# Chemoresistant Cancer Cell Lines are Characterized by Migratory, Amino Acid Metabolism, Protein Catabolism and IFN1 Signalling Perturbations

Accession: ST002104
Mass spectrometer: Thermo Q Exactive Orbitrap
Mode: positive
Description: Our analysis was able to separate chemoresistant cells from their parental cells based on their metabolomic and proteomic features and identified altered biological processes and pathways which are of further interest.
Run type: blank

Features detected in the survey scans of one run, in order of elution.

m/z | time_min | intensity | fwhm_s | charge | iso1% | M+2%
331.202 | 27.37 | 1.3e6 | 26 | - | - | -
905.680 | 27.37 | 7.8e5 | 10 | - | - | -
192.138 | 27.37 | 7.5e5 | 18 | - | - | -
340.315 | 27.38 | 9.2e5 | 19 | - | - | -
253.180 | 27.38 | 7.5e5 | 16 | - | - | -
410.337 | 27.38 | 7.2e5 | 22 | - | - | -
112.087 | 27.38 | 6.8e5 | 12 | - | - | -
172.133 | 27.40 | 1.1e6 | 44 | - | - | -
619.479 | 27.41 | 9.0e5 | 16 | - | - | -
356.279 | 27.41 | 6.5e5 | 68 | - | - | -
401.247 | 27.43 | 9.8e5 | 35 | - | - | -
348.257 | 27.43 | 8.7e5 | 13 | - | - | -
227.145 | 27.44 | 1.1e6 | 18 | - | - | -
416.267 | 27.44 | 8.1e5 | 11 | - | - | -
227.083 | 27.44 | 5.6e5 | 9 | - | - | -
464.836 | 27.44 | 5.3e5 | 12 | - | - | -
266.233 | 27.46 | 1.0e6 | 20 | - | - | -
260.186 | 27.46 | 9.6e5 | 24 | - | - | -
117.591 | 27.46 | 8.0e5 | 34 | - | - | -
113.586 | 27.46 | 5.6e5 | 21 | - | - | -
169.876 | 27.47 | 7.7e5 | 31 | - | - | -
352.238 | 27.49 | 8.9e5 | 23 | - | - | -
470.439 | 27.50 | 1.2e6 | 22 | - | - | -
384.221 | 27.50 | 1.2e6 | 33 | - | - | -
365.206 | 27.50 | 8.5e5 | 27 | - | - | -
353.207 | 27.50 | 7.8e5 | 29 | - | - | -
361.244 | 27.52 | 1.2e6 | 20 | - | - | -
469.339 | 27.52 | 7.0e5 | 10 | - | - | -
92.059 | 27.52 | 6.3e5 | 27 | - | - | -
138.091 | 27.54 | 8.9e5 | 28 | - | - | -
348.257 | 27.57 | 8.6e5 | 19 | - | - | -
683.521 | 27.57 | 7.0e5 | 16 | - | - | -
435.333 | 27.58 | 1.2e6 | 10 | - | - | -
453.087 | 27.58 | 7.7e5 | 9 | - | - | -
122.096 | 27.61 | 1.1e6 | 15 | - | - | -
224.128 | 27.61 | 5.5e5 | 8 | - | - | -
342.264 | 27.63 | 1.2e6 | 14 | - | - | -
460.294 | 27.63 | 8.1e5 | 11 | - | - | -
304.248 | 27.64 | 4.9e5 | 12 | - | - | -
277.230 | 27.66 | 1.2e6 | 15 | - | - | -
155.118 | 27.66 | 6.2e5 | 23 | - | - | -
227.088 | 27.66 | 5.1e5 | 9 | - | - | -
171.149 | 27.67 | 4.8e5 | 16 | - | - | -
273.237 | 27.69 | 9.4e5 | 6 | - | - | -
405.199 | 27.69 | 7.4e5 | 15 | - | - | -
475.827 | 27.69 | 7.0e5 | 5 | - | - | -
180.102 | 27.69 | 6.1e5 | 13 | - | - | -
268.104 | 27.69 | 5.0e5 | 9 | - | - | -
464.335 | 27.70 | 1.3e6 | 26 | 2 | 53 | -
227.206 | 27.70 | 7.1e5 | 5 | - | - | -
236.074 | 27.70 | 5.5e5 | 16 | - | - | -
85.189 | 27.70 | 4.7e5 | 11 | - | - | -
340.341 | 27.72 | 1.3e6 | 9 | - | - | -
340.315 | 27.72 | 1.0e6 | 11 | - | - | -
500.713 | 27.72 | 9.1e5 | 45 | - | - | -
260.186 | 27.73 | 1.0e6 | 22 | - | - | -
212.085 | 27.73 | 8.0e5 | 28 | - | - | -
163.133 | 27.73 | 6.1e5 | 10 | - | - | -
343.306 | 27.75 | 9.9e5 | 16 | - | - | -
85.064 | 27.76 | 8.9e5 | 46 | - | - | -
299.258 | 27.78 | 5.5e5 | 7 | - | - | -
340.425 | 27.78 | 5.4e5 | 6 | - | - | -
129.102 | 27.78 | 4.5e5 | 18 | - | - | -
227.265 | 27.78 | 4.4e5 | 9 | - | - | -
506.708 | 27.79 | 8.3e5 | 14 | - | - | -
249.185 | 27.79 | 5.5e5 | 21 | - | - | -
324.826 | 27.79 | 5.0e5 | 5 | - | - | -
374.236 | 27.82 | 5.9e5 | 24 | - | - | -
121.958 | 27.82 | 4.3e5 | 12 | - | - | -
128.071 | 27.82 | 3.2e5 | 7 | - | - | -
218.154 | 27.84 | 6.1e5 | 15 | - | - | -
324.866 | 27.84 | 3.9e5 | 5 | - | - | -
313.175 | 27.85 | 4.5e5 | 5 | - | - | -
365.206 | 27.85 | 3.6e5 | 9 | - | - | -
150.112 | 27.87 | 7.6e5 | 30 | - | - | -
322.867 | 27.87 | 4.0e5 | 5 | - | - | -
136.062 | 27.88 | 4.9e5 | 16 | - | - | -
150.091 | 27.88 | 3.4e5 | 7 | - | - | -
194.085 | 27.90 | 4.7e5 | 10 | - | - | -
147.003 | 27.92 | 6.9e5 | 8 | - | - | -
224.128 | 27.92 | 6.2e5 | 25 | - | - | -
239.139 | 27.92 | 3.1e5 | 7 | - | - | -
147.000 | 27.93 | 1.2e6 | 8 | - | - | -
151.097 | 27.93 | 4.6e5 | 20 | - | - | -
599.401 | 27.93 | 4.2e5 | 6 | - | - | -
158.097 | 27.95 | 5.2e5 | 14 | - | - | -
132.102 | 27.95 | 4.7e5 | 19 | - | - | -
216.019 | 27.95 | 4.1e5 | 12 | - | - | -
139.050 | 27.95 | 4.0e5 | 11 | - | - | -
146.932 | 27.95 | 3.3e5 | 5 | - | - | -
256.059 | 27.96 | 5.1e5 | 11 | - | - | -
222.112 | 27.96 | 3.9e5 | 17 | - | - | -
257.150 | 27.98 | 7.1e5 | 42 | - | - | -
123.055 | 27.98 | 5.8e5 | 27 | - | - | -
392.901 | 27.99 | 2.7e5 | 10 | - | - | -
384.221 | 27.99 | 2.4e5 | 8 | - | - | -
391.284 | 28.02 | 6.3e5 | 25 | - | - | -
88.076 | 28.02 | 3.9e5 | 14 | - | - | -
100.112 | 28.04 | 5.3e5 | 11 | - | - | -
242.792 | 28.04 | 4.7e5 | 17 | - | - | -
509.988 | 28.04 | 4.0e5 | 11 | - | - | -
194.894 | 28.04 | 3.7e5 | 5 | - | - | -
416.779 | 28.05 | 7.3e5 | 26 | - | - | -
374.749 | 28.05 | 4.6e5 | 13 | - | - | -
340.281 | 28.07 | 4.8e5 | 6 | - | - | -
250.051 | 28.08 | 5.7e5 | 19 | - | - | -
106.957 | 28.08 | 4.3e5 | 6 | - | - | -
162.985 | 28.10 | 6.5e5 | 17 | - | - | -
90.091 | 28.11 | 3.7e5 | 7 | - | - | -
146.956 | 28.21 | 1.2e6 | 11 | - | - | -
305.966 | 28.21 | 9.3e5 | 35 | - | - | -
212.105 | 28.21 | 7.0e5 | 7 | - | - | -
235.952 | 28.21 | 6.3e5 | 11 | - | - | -
146.934 | 28.22 | 1.3e6 | 20 | - | - | -
414.781 | 28.24 | 1.1e6 | 25 | - | - | -
333.125 | 28.24 | 8.0e5 | 13 | - | - | -
233.954 | 28.24 | 6.4e5 | 6 | - | - | -
374.748 | 28.24 | 6.3e5 | 9 | - | - | -
106.086 | 28.25 | 7.6e5 | 40 | - | - | -
105.957 | 28.25 | 6.6e5 | 4 | - | - | -
335.809 | 28.25 | 6.1e5 | 10 | - | - | -
227.187 | 28.25 | 5.7e5 | 7 | - | - | -
233.924 | 28.27 | 1.1e6 | 6 | - | - | -
95.060 | 28.27 | 8.7e5 | 32 | - | - | -
147.029 | 28.28 | 1.1e6 | 6 | - | - | -
153.859 | 28.28 | 9.5e5 | 28 | - | - | -
387.248 | 28.28 | 6.5e5 | 17 | - | - | -
212.085 | 28.28 | 6.3e5 | 6 | - | - | -
356.279 | 28.28 | 5.6e5 | 9 | - | - | -
132.102 | 28.28 | 5.2e5 | 8 | - | - | -
604.198 | 28.30 | 5.1e5 | 10 | - | - | -
235.874 | 28.31 | 7.6e5 | 11 | - | - | -
146.974 | 28.33 | 1.2e6 | 6 | - | - | -
372.751 | 28.34 | 6.6e5 | 44 | - | - | -
217.033 | 28.36 | 1.3e6 | 42 | - | - | -
144.103 | 28.36 | 1.2e6 | 10 | - | - | -
326.829 | 28.37 | 4.2e5 | 14 | - | - | -
123.961 | 28.37 | 4.0e5 | 11 | - | - | -
233.939 | 28.42 | 1.2e6 | 18 | - | - | -
333.125 | 28.42 | 8.4e5 | 6 | - | - | -
517.265 | 28.42 | 6.6e5 | 6 | - | - | -
400.244 | 28.50 | 7.0e5 | 9 | - | - | -
404.777 | 28.51 | 7.7e5 | 7 | - | - | -
331.813 | 28.51 | 7.2e5 | 28 | - | - | -
144.955 | 28.59 | 1.2e6 | 15 | - | - | -
326.828 | 28.59 | 4.9e5 | 8 | - | - | -
359.835 | 28.60 | 7.2e5 | 6 | - | - | -
303.968 | 28.62 | 9.5e5 | 26 | - | - | -
144.956 | 28.63 | 1.3e6 | 5 | - | - | -
517.264 | 28.63 | 8.9e5 | 6 | - | - | -
145.014 | 28.68 | 1.2e6 | 6 | - | - | -
400.245 | 28.74 | 6.8e5 | 9 | - | - | -
317.844 | 28.79 | 1.3e6 | 49 | - | - | -
221.034 | 28.82 | 8.9e5 | 34 | - | - | -
331.813 | 28.82 | 7.9e5 | 12 | - | - | -
92.058 | 28.83 | 7.4e5 | 32 | - | - | -
322.867 | 28.92 | 1.1e6 | 35 | - | - | -
144.102 | 28.92 | 1.0e6 | 5 | - | - | -
359.835 | 28.95 | 1.2e6 | 39 | - | - | -
276.196 | 28.95 | 8.2e5 | 5 | - | - | -
404.778 | 28.97 | 8.2e5 | 7 | - | - | -
214.091 | 28.99 | 8.2e5 | 12 | - | - | -
92.058 | 29.02 | 6.1e5 | 10 | - | - | -
105.957 | 29.03 | 1.1e6 | 62 | - | - | -
324.866 | 29.03 | 1.1e6 | 31 | - | - | -
322.828 | 29.05 | 1.2e6 | 45 | - | - | -
106.957 | 29.12 | 1.1e6 | 63 | - | - | -
151.032 | 29.17 | 7.5e5 | 6 | - | - | -
322.867 | 29.24 | 1.1e6 | 15 | - | - | -
414.781 | 29.24 | 1.0e6 | 14 | - | - | -
702.496 | 29.29 | 8.5e5 | 10 | - | - | -
697.541 | 29.34 | 1.2e6 | 11 | - | - | -
144.103 | 29.35 | 1.3e6 | 7 | - | - | -
145.869 | 29.37 | 1.3e6 | 9 | - | - | -
92.058 | 29.37 | 8.0e5 | 32 | - | - | -
515.266 | 29.38 | 9.0e5 | 5 | - | - | -
351.250 | 29.46 | 8.5e5 | 12 | - | - | -
317.843 | 29.46 | 8.1e5 | 12 | - | - | -
144.105 | 29.47 | 8.7e5 | 8 | - | - | -
331.127 | 29.49 | 1.1e6 | 24 | - | - | -
240.794 | 29.49 | 6.6e5 | 5 | - | - | -
145.016 | 29.50 | 7.1e5 | 6 | - | - | -
391.284 | 29.55 | 7.5e5 | 9 | - | - | -
498.401 | 29.55 | 7.1e5 | 17 | - | - | -
326.823 | 29.55 | 6.2e5 | 7 | - | - | -
288.253 | 29.56 | 7.6e5 | 16 | - | - | -
145.868 | 29.58 | 1.0e6 | 10 | - | - | -
144.105 | 29.58 | 1.0e6 | 7 | - | - | -
129.958 | 29.58 | 9.0e5 | 9 | - | - | -
383.217 | 29.61 | 5.4e5 | 8 | - | - | -
335.809 | 29.62 | 1.1e6 | 65 | - | - | -
374.749 | 29.62 | 6.5e5 | 8 | - | - | -
120.982 | 29.62 | 5.6e5 | 5 | - | - | -
331.813 | 29.65 | 1.2e6 | 53 | - | - | -
422.744 | 29.65 | 1.2e6 | 22 | - | - | -
351.251 | 29.65 | 8.1e5 | 7 | - | - | -
233.953 | 29.67 | 1.1e6 | 13 | - | - | -
291.096 | 29.68 | 9.7e5 | 23 | - | - | -
400.244 | 29.78 | 7.7e5 | 21 | - | - | -
387.248 | 29.78 | 6.6e5 | 5 | - | - | -
